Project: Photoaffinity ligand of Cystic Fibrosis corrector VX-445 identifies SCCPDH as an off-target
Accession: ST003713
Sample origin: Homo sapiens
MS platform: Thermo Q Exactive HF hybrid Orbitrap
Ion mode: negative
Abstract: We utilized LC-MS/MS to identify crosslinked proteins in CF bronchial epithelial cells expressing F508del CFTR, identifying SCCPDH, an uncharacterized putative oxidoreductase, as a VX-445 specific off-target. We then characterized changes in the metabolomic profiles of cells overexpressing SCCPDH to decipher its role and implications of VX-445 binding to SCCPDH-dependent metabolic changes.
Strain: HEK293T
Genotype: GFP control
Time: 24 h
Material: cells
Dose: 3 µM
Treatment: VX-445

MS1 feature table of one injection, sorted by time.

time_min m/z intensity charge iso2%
16.10 104.025 4.5e4 - -
16.14 132.867 1.2e5 - -
16.14 89.024 2.0e5 - -
16.14 146.938 4.7e4 - -
16.14 109.040 4.4e4 - -
16.15 134.047 7.4e4 - -
16.15 104.025 4.7e4 - -
16.15 116.928 3.5e4 - -
16.17 107.025 5.6e4 - -
16.17 90.010 5.9e4 - -
16.17 121.040 3.5e4 - -
16.18 109.040 4.0e4 - -
16.18 146.965 6.6e4 - -
16.19 134.047 7.5e4 - -
16.19 109.040 4.1e4 - -
16.19 107.025 6.2e4 1 -
16.20 121.040 3.6e4 - -
16.21 112.985 2.3e5 - -
16.21 174.956 2.3e5 - -
16.23 112.985 2.3e5 - -
16.24 89.024 2.0e5 - -
16.24 93.009 2.6e4 - -
16.25 174.956 2.3e5 - -
16.25 106.041 9.4e4 - -
16.25 134.046 7.4e4 - -
16.25 104.025 4.2e4 - -
16.26 191.019 8.1e4 - -
16.27 134.046 6.8e4 - -
16.27 190.928 6.8e4 - -
16.27 109.040 4.2e4 1 -
16.28 104.025 4.3e4 - -
16.29 146.965 7.0e4 - -
16.30 109.040 4.8e4 - -
16.31 106.041 1.0e5 1 -
16.31 191.019 7.2e4 - -
16.32 132.867 1.4e5 - -
16.32 134.047 7.5e4 - -
16.32 90.010 5.4e4 - -
16.32 95.025 3.8e4 - -
16.32 116.928 3.3e4 - -
16.33 191.019 7.3e4 - -
16.33 95.025 3.7e4 - -
16.33 121.040 3.4e4 1 -
16.34 112.985 2.3e5 - -
16.34 90.010 6.1e4 - -
16.34 107.025 5.9e4 - -
16.35 78.959 1.0e5 - -
16.36 146.965 6.5e4 - -
16.38 146.965 6.6e4 - -
16.39 104.025 4.6e4 - -
16.40 191.019 7.1e4 - -
16.40 94.005 2.7e4 - -
16.40 107.025 6.0e4 - -
16.40 95.025 3.8e4 - -
16.40 112.985 2.3e5 - -
16.43 106.041 8.3e4 - -
16.44 146.965 6.7e4 - -
16.45 190.928 6.4e4 1 -
16.46 174.956 2.3e5 - -
16.46 90.010 5.8e4 - -
16.47 146.965 6.5e4 - -
16.48 112.985 2.2e5 - -
16.49 134.046 7.2e4 - -
16.49 146.965 6.6e4 - -
16.50 104.025 4.1e4 - -
16.50 106.040 7.3e4 - -
16.50 146.965 6.6e4 - -
16.51 112.985 2.3e5 - -
16.51 84.009 2.6e4 - -
16.52 78.959 1.0e5 - -
16.52 191.019 6.8e4 - -
16.52 116.025 2.9e4 - -
16.53 146.938 4.3e4 - -
16.53 174.956 2.4e5 - -
16.53 121.040 3.6e4 - -
16.54 134.047 7.4e4 - -
16.55 146.965 6.6e4 - -
16.56 164.956 3.5e4 - -
16.57 91.030 3.3e4 - -
16.58 107.025 5.6e4 - -
16.59 132.867 1.3e5 - -
16.59 190.928 6.4e4 - -
16.59 174.956 2.3e5 - -
16.59 112.985 2.3e5 - -
16.59 109.040 4.4e4 - -
16.61 146.965 6.8e4 - -
16.63 90.010 5.8e4 - -
16.63 107.025 5.6e4 - -
16.63 89.024 2.0e5 - -
16.63 106.041 8.7e4 - -
16.64 174.956 2.3e5 - -
16.65 146.965 7.0e4 - -
16.65 104.025 4.5e4 - -
16.65 134.047 6.8e4 - -
16.66 112.985 2.2e5 - -
16.66 109.040 4.4e4 - -
16.68 132.867 1.3e5 - -
16.68 134.047 7.1e4 - -
16.70 174.956 2.2e5 - -
16.71 191.019 6.6e4 - -
16.71 91.030 3.4e4 - -
16.71 116.928 3.3e4 - -
16.71 146.965 6.9e4 - -
16.72 162.839 3.0e4 - -
16.72 104.025 4.8e4 - -
16.73 78.959 1.0e5 - -
16.75 132.867 1.3e5 - -
16.75 190.928 6.7e4 - -
16.75 90.010 5.9e4 - -
16.76 91.030 3.3e4 - -
16.77 174.956 2.3e5 - -
16.77 78.959 9.6e4 - -
16.79 78.959 9.2e4 - -
16.80 190.928 6.8e4 - -
16.80 146.965 6.8e4 - -
16.81 106.041 6.7e4 - -
16.81 174.956 2.3e5 - -
16.81 134.864 7.5e4 - -
16.82 90.010 6.2e4 1 -
16.82 107.025 6.1e4 - -
16.82 104.025 4.3e4 - -
16.83 104.025 4.7e4 - -
16.84 78.959 9.9e4 - -
16.84 134.047 7.7e4 - -
16.84 93.009 2.6e4 - -
16.88 174.956 2.4e5 - -
16.89 146.965 7.3e4 - -
16.90 78.959 9.7e4 - -
16.91 112.985 2.3e5 - -
16.91 109.040 4.6e4 - -
16.91 89.024 2.0e5 - -
16.91 146.965 7.1e4 - -
16.91 121.040 3.9e4 - -
16.91 116.025 2.8e4 - -
16.92 106.041 9.8e4 - -
16.92 78.959 9.7e4 - -
16.92 116.928 3.5e4 - -
16.94 146.965 6.5e4 - -
16.95 134.046 7.5e4 - -
16.96 104.025 4.7e4 - -
16.98 90.010 6.4e4 - -
16.99 106.041 8.1e4 - -
17.00 146.965 6.8e4 - -
17.01 134.046 6.9e4 - -
17.02 146.965 7.3e4 - -
17.03 112.985 2.4e5 - -
17.04 78.959 9.7e4 - -
17.05 91.030 3.5e4 - -
17.05 132.867 1.4e5 - -
17.06 106.041 7.7e4 - -
17.07 132.867 1.3e5 - -
17.08 134.047 7.5e4 - -
17.09 174.956 2.2e5 - -
17.10 146.965 7.1e4 - -
17.13 106.041 7.0e4 - -
17.14 190.928 6.4e4 - -
17.14 180.973 3.7e4 - -
17.15 106.041 6.7e4 - -
17.16 132.867 1.3e5 - -
17.16 95.025 3.9e4 - -
17.17 174.956 2.3e5 - -
17.18 106.041 5.1e4 - -
17.19 112.985 2.3e5 - -
17.19 106.041 8.1e4 1 -
17.20 107.025 5.9e4 - -
17.21 78.959 9.7e4 - -
17.23 132.867 1.4e5 - -
17.23 174.956 2.1e5 - -
17.25 112.985 2.4e5 - -
17.26 134.046 7.4e4 - -
17.28 174.955 2.2e5 - -
17.28 190.928 6.5e4 - -
17.28 106.040 1.0e5 - -
17.28 109.040 4.6e4 - -
17.29 191.019 6.0e4 - -
17.30 104.025 5.0e4 - -
17.30 93.009 2.6e4 - -
17.30 134.046 7.4e4 - -
17.30 190.928 6.3e4 - -
17.31 78.959 9.1e4 - -
17.33 109.040 4.2e4 - -
17.34 132.867 1.3e5 - -
17.34 146.965 8.2e4 - -
17.35 134.046 7.2e4 - -
17.35 107.025 6.0e4 - -
17.36 90.010 6.7e4 - -
17.39 106.041 7.0e4 - -
17.40 78.959 9.5e4 - -
17.40 134.047 7.3e4 - -
17.42 132.867 1.4e5 - -
17.42 190.928 6.1e4 - -
17.42 134.047 7.1e4 - -
17.43 146.965 7.7e4 - -
17.43 136.862 4.1e4 - -
17.44 132.867 1.3e5 - -
17.44 90.010 6.2e4 - -
17.45 146.965 7.7e4 - -
17.48 91.030 3.6e4 - -
17.48 116.025 2.7e4 - -
17.49 134.047 7.0e4 - -
17.50 122.035 2.3e4 - -
17.50 116.928 3.5e4 - -
17.51 174.956 2.1e5 - -
17.51 190.928 6.7e4 - -
17.51 91.030 3.6e4 - -
17.51 134.046 8.0e4 - -
17.52 104.025 5.0e4 - -
17.54 90.010 6.3e4 - -
17.54 106.041 9.2e4 1 -
17.57 132.867 1.3e5 - -
17.57 134.046 7.5e4 - -
17.57 107.025 6.3e4 - -
17.57 84.009 2.9e4 - -
17.58 146.965 7.5e4 - -
17.60 191.019 5.6e4 - -
17.61 132.867 1.3e5 - -
17.62 91.030 3.1e4 - -
17.62 109.040 4.8e4 - -
17.63 146.965 7.6e4 - -
17.63 146.938 4.5e4 - -
17.64 104.025 4.7e4 - -
17.64 95.025 3.9e4 - -
17.65 132.867 1.2e5 - -
17.65 106.041 6.9e4 - -
17.66 90.010 5.8e4 - -
17.67 174.956 1.9e5 - -
17.68 134.046 7.8e4 - -
17.68 190.928 6.3e4 - -
17.68 104.025 4.8e4 1 -
17.70 106.041 7.1e4 - -
17.71 174.955 2.0e5 - -
17.72 78.959 9.3e4 - -
17.74 112.985 2.3e5 - -
17.74 95.025 3.8e4 - -
17.75 121.040 3.8e4 - -
17.76 107.025 6.0e4 - -
17.76 94.005 2.6e4 - -
17.77 90.010 5.7e4 - -
17.79 89.024 2.0e5 - -
17.80 174.956 2.0e5 - -
17.80 132.867 1.3e5 - -
17.80 134.865 4.6e4 - -
17.80 164.956 3.8e4 - -
17.82 132.867 1.3e5 - -
17.82 134.047 7.4e4 - -
17.82 89.024 1.9e5 - -
17.84 91.030 3.8e4 - -
17.85 174.956 2.1e5 - -
17.85 89.024 1.9e5 - -
17.85 78.959 8.9e4 - -
17.86 107.025 6.2e4 - -
17.86 121.040 3.7e4 - -
17.86 134.046 6.4e4 - -
17.88 146.965 8.3e4 - -
17.89 146.938 4.2e4 - -
17.90 174.956 2.0e5 - -
17.92 134.047 7.0e4 - -
17.92 174.956 1.9e5 - -
17.93 132.867 1.3e5 - -
17.97 132.867 1.3e5 - -
17.97 90.010 5.9e4 - -
17.97 104.025 4.5e4 1 -
17.97 174.956 2.0e5 - -
17.98 146.965 8.0e4 - -
18.01 134.047 7.6e4 - -
18.02 146.938 4.5e4 - -
18.03 174.956 2.0e5 - -
18.06 146.965 8.1e4 - -
18.07 121.040 3.6e4 - -
18.09 146.965 8.7e4 - -
18.09 116.025 2.9e4 - -
18.09 174.956 1.9e5 - -
18.09 78.959 9.1e4 - -
18.09 190.928 6.1e4 - -
18.11 132.867 1.3e5 - -
18.11 95.025 3.9e4 - -
18.12 90.010 6.4e4 - -
18.14 164.956 3.5e4 - -
18.17 134.047 7.8e4 - -
18.17 104.025 4.4e4 - -
18.18 174.956 1.9e5 - -
18.18 146.965 8.1e4 - -
18.20 91.030 3.5e4 - -
18.21 89.024 2.0e5 - -
18.21 132.867 1.3e5 - -
18.21 134.047 7.3e4 - -
18.21 162.839 3.3e4 - -
18.23 146.965 8.6e4 - -
18.26 134.047 7.2e4 - -
18.34 104.025 4.4e4 - -
18.40 146.965 8.6e4 - -
18.41 134.046 6.9e4 - -
18.41 104.025 4.9e4 - -
18.41 78.959 8.5e4 - -
18.43 106.041 1.0e5 - -
18.43 134.047 7.0e4 - -
18.43 90.010 6.7e4 - -
18.43 109.040 4.4e4 - -
18.43 130.040 2.3e4 - -
18.45 96.970 2.3e5 - -
18.46 190.928 5.3e4 - -
18.46 134.046 6.7e4 - -
18.47 146.965 8.4e4 - -
18.48 132.867 1.3e5 - -
18.48 121.040 3.7e4 - -
18.55 96.970 2.3e5 - -
18.55 190.928 5.9e4 - -
18.56 132.867 1.2e5 - -
18.56 134.047 6.9e4 - -
18.56 104.025 4.8e4 - -
18.56 146.965 8.4e4 - -
18.59 78.959 7.8e4 - -
18.61 95.025 3.7e4 - -
18.62 174.956 1.8e5 - -
18.62 146.965 8.7e4 - -
18.62 78.959 8.1e4 - -
18.63 89.024 1.9e5 - -
18.63 134.047 7.2e4 - -
18.63 91.030 3.6e4 - -
18.63 132.867 1.3e5 - -
18.71 106.041 1.1e5 - -
18.71 134.046 6.7e4 - -
18.73 96.970 2.3e5 - -
18.73 134.046 6.8e4 - -
18.75 89.024 1.9e5 - -
18.75 90.010 5.6e4 - -
18.75 107.025 5.8e4 - -
18.76 89.024 1.8e5 - -
18.77 90.010 5.5e4 1 -
18.78 174.956 1.7e5 - -
18.79 104.025 4.5e4 - -
18.79 134.046 7.0e4 - -
18.79 104.025 4.2e4 - -
18.80 116.928 3.7e4 - -
18.81 90.010 5.5e4 - -
18.83 134.047 6.6e4 - -
18.85 132.867 1.2e5 - -
18.87 164.956 3.8e4 - -
18.88 78.959 8.2e4 - -
18.90 174.956 1.7e5 - -
18.91 132.867 1.2e5 - -
18.92 134.047 6.7e4 - -
18.93 132.867 1.2e5 - -
18.95 96.970 2.3e5 - -
18.95 89.024 1.8e5 - -
18.95 107.025 6.0e4 - -
18.96 134.046 6.7e4 - -
19.01 107.025 5.7e4 - -
19.04 190.928 5.6e4 - -
19.05 89.024 1.9e5 - -
19.05 134.047 7.4e4 - -
19.07 132.867 1.2e5 - -
19.07 90.010 6.2e4 - -
19.08 96.970 2.3e5 - -
19.11 174.956 1.6e5 - -
19.11 78.959 8.0e4 - -
19.11 83.025 3.5e4 - -
19.13 146.965 8.8e4 - -
19.16 89.024 1.9e5 - -
19.16 146.965 9.3e4 - -
19.19 132.867 1.3e5 - -
19.19 174.956 1.7e5 - -
19.20 89.024 1.8e5 - -
19.23 134.047 7.0e4 - -
19.24 146.965 8.8e4 - -
19.25 78.959 7.9e4 - -
19.26 190.928 5.6e4 - -
19.27 134.047 6.5e4 - -
19.32 134.047 6.9e4 - -
19.32 89.024 1.9e5 - -
19.32 95.025 3.8e4 - -
19.35 121.040 3.7e4 - -
19.36 106.041 8.0e4 - -
19.36 96.970 2.2e5 - -
19.38 90.010 5.9e4 - -
19.38 89.024 1.9e5 - -
19.39 104.025 4.5e4 1 -
19.39 96.970 2.2e5 - -
19.39 146.965 9.3e4 - -
19.43 90.010 5.2e4 - -
19.43 78.959 8.0e4 - -
19.45 106.041 7.1e4 - -
19.45 132.867 1.2e5 - -
19.45 146.965 9.4e4 - -
19.47 90.010 5.6e4 - -
19.48 89.024 1.8e5 - -
19.51 190.928 5.3e4 - -
19.52 104.025 4.5e4 1 -
19.52 89.024 1.8e5 - -
19.53 132.867 1.1e5 - -
19.53 164.956 3.9e4 - -
19.56 132.867 1.2e5 - -
19.56 78.959 8.0e4 - -
19.57 146.965 8.9e4 - -
19.57 134.046 7.0e4 - -
19.60 146.965 8.2e4 - -
19.63 190.928 5.0e4 - -
19.64 107.025 5.7e4 - -
19.64 96.970 2.2e5 - -
19.65 146.965 9.1e4 - -
